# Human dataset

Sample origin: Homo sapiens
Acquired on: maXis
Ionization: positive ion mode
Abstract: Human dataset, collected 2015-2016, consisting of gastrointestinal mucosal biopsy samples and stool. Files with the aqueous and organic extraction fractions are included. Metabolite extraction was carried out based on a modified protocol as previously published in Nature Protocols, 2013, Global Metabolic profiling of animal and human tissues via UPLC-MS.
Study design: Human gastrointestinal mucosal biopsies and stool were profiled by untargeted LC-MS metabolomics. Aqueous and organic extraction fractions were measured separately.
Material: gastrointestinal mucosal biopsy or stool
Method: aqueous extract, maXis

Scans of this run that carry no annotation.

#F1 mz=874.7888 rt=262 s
strong (>30%): 129.1066 169.1333 197.1270 296.1964 642.3646 660.3722 755.3922
medium (5-30%): 155.0811 198.1338 199.1092 201.0702 254.1495 419.1873 756.3959

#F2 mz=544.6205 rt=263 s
strong (>30%): 110.0706 120.0807 141.0994 169.0957 237.1347 280.1384 298.1371 308.1704 393.2249
medium (5-30%): 209.1021 219.1333 262.1290 268.1592 296.1327

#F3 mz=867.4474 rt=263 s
strong (>30%): 129.0997 173.1258 173.1480 201.1240 272.1599 479.2563
medium (5-30%): 199.1031 213.0840 243.1095 254.1379 286.1702 325.1556 325.1926 553.2860

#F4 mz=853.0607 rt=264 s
strong (>30%): 104.0515 292.0767 305.0974 402.2439 431.1402 465.1283
medium (5-30%): 175.1187 185.0922 238.1171 408.1044 466.1277 588.3120 768.8885 769.3929

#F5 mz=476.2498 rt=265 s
strong (>30%): 120.0799 129.1021 185.0902 213.0840 244.0932 294.1771 301.1135 316.1226 341.1451 398.1703 448.1776
medium (5-30%): 133.0595 166.0843 288.1366

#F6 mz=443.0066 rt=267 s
strong (>30%): 129.1016 141.1039 143.0820 155.0811 183.1117 185.0906 200.1391 201.1215 213.0844 229.1165
medium (5-30%): 104.0526 147.1114 226.1590 343.1616

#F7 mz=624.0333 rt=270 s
strong (>30%): 622.0286
medium (5-30%): 477.9879 540.0049
weak (<5%): 331.9529 393.9695 413.9768 415.9722 455.9851 475.9935 558.0149 624.0309

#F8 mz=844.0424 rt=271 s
strong (>30%): 129.1015 155.0783 169.1317 197.1272 199.1073 201.0648 219.1334 226.1185 227.1031 311.2072 339.2059 467.2943 740.3901 742.9053

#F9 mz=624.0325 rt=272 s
strong (>30%): 622.0292
medium (5-30%): 540.0048
weak (<5%): 393.9698 455.9851 475.9913 477.9887 558.0156 624.0326

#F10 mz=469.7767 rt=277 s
strong (>30%): 110.0716 120.0775 129.0974 133.0836 136.0651 144.0789 167.1003 177.1124 262.1269 321.1186 382.3207
medium (5-30%): 134.1083 190.0382 196.0873

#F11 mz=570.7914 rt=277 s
strong (>30%): 129.1009
medium (5-30%): 104.0535 147.1087 155.0795 157.0973 187.1071 199.1081 235.1195 240.1334 257.1368 258.1418 294.1728 464.2579 500.2823

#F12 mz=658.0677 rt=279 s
strong (>30%): 120.0801 129.1008 155.0807 173.0885
medium (5-30%): 110.0716 111.0780 136.0717 172.1041 183.1473 187.0789 212.1143 219.1339 227.0994 330.1269
